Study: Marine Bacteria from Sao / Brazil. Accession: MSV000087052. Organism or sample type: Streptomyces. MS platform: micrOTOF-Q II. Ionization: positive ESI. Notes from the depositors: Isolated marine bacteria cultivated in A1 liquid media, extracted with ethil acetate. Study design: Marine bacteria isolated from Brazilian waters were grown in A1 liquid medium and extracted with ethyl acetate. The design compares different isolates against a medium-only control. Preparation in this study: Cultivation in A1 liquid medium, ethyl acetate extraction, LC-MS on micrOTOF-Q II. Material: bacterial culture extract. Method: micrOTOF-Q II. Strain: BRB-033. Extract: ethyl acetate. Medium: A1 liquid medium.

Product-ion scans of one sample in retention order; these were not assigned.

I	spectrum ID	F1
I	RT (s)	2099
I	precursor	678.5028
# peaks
678.506	100
676.609	8
673.933	3
625.485	3
621.434	3
591.402	6
558.417	3
551.346	5
505.330	3
490.010	3
465.234	3
425.209	6
417.311	3
399.390	3
370.387	4
369.368	5
355.785	3
350.923	3
341.341	6
337.324	3
323.326	3
313.375	3
312.355	4
311.354	3
303.143	3
285.220	3
283.260	4
250.155	3
197.855	3
161.088	3
130.040	3
129.090	3
112.054	3
111.035	5
110.102	3
109.089	3

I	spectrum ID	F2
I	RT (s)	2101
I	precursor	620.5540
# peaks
618.593	100
617.456	83
612.413	28
609.433	20
604.535	23
603.507	57
602.489	21
600.211	21
573.396	22
543.934	28
530.262	26
494.373	26
492.460	28
491.396	23
486.343	22
480.449	26
459.314	25
451.423	28
443.316	24
437.387	25
436.345	26
421.300	30
396.280	23
389.250	25
368.339	20
317.210	26
312.333	60
311.205	21
305.157	23
270.022	34
228.192	19
227.204	35
177.125	21
111.148	21
109.098	66
102.123	28

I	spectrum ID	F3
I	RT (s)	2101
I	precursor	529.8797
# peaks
527.434	100
525.271	32
513.337	36
511.455	30
484.817	34
454.436	38
444.306	48
430.318	29
422.337	34
422.240	39
413.299	32
391.176	34
384.763	52
375.202	31
371.338	42
366.319	27
353.267	34
348.336	40
346.206	41
333.185	38
324.250	28
320.149	37
303.173	28
291.198	33
283.177	70
271.233	42
133.087	37
132.168	27
130.154	66
107.005	34
105.991	39
104.997	72
102.127	45

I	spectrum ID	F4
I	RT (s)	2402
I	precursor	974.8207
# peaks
703.864	3
702.854	8
566.883	6
471.938	3
432.919	11
431.918	27
430.913	100
158.965	3

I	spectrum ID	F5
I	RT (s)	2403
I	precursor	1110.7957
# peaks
974.818	5
839.839	8
838.839	47
703.859	2
702.862	25
567.891	4
566.890	30
471.937	4
431.911	8
430.912	100
294.940	3
158.965	10

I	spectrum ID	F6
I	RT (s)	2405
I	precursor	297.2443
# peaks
297.242	100
271.856	5
259.132	17
108.933	3
105.069	22
100.075	11
60.060	9

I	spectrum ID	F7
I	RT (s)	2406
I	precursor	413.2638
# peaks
413.267	100
409.825	7
373.167	9
359.282	9
353.148	10
351.034	5
328.028	10
312.821	3
301.143	15
289.205	8
279.172	3
277.172	5
276.121	14
233.974	3
171.169	4

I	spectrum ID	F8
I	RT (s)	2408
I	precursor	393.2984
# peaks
393.295	100
391.297	10
389.248	9
385.255	1
335.370	2
317.899	3
315.163	5
311.012	6
293.141	6
275.838	4
273.115	6
261.012	9
149.022	13
134.081	7

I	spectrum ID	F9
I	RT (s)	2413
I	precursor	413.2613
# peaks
411.447	21
411.288	23
410.943	7
397.956	17
397.324	25
397.121	13
396.318	100
395.389	31
383.311	38
382.313	86
380.296	20
374.894	7
368.332	16
355.275	45
342.276	25
340.244	28
338.099	24
337.060	10
336.931	8
335.261	27
314.117	32
312.234	22
305.208	29
302.146	21
301.150	87
300.906	34
297.884	10
296.085	25
291.190	28
278.202	24
275.089	40
271.152	9
199.192	24
116.048	16

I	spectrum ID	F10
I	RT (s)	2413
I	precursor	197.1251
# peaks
197.122	18
167.118	20
154.068	39
151.120	34
149.055	43
121.056	16
117.063	24
115.043	32
111.053	31
107.064	33
105.086	42
101.138	6
98.054	100
97.022	83
95.093	59

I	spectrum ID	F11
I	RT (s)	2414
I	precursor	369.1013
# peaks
367.273	17
359.920	20
349.038	23
347.081	35
330.265	34
329.160	53
327.080	29
324.677	15
309.950	38
304.308	23
291.247	100
290.312	25
289.225	35
289.007	23
272.952	18
147.057	34
146.059	31
134.981	42
103.008	26
92.053	22

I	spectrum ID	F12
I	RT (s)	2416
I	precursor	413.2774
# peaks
411.378	36
397.308	45
394.262	31
372.159	47
364.817	100
345.089	71
337.266	84
317.168	78
307.054	58
303.928	25
302.730	16
302.141	93
301.155	75
298.897	25
291.173	71
277.062	60
271.084	13
256.053	40
144.979	80

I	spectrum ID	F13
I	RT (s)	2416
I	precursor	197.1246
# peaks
189.810	6
169.131	41
168.076	34
151.081	10
136.021	7
133.105	38
124.103	49
122.075	42
115.095	56
111.101	36
109.024	8
107.049	100
100.071	32
98.059	95
95.047	70
91.062	37

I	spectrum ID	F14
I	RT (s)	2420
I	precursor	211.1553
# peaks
183.142	12
169.069	13
167.148	11
140.886	3
140.050	15
139.075	12
138.121	27
129.036	11
123.108	7
118.038	8
117.088	14
116.919	4
116.057	16
115.051	100
114.991	3
114.109	10
113.034	17
109.086	12
108.087	8
99.079	3
98.057	42
97.931	3
97.036	13
96.075	15
94.066	10
91.049	12
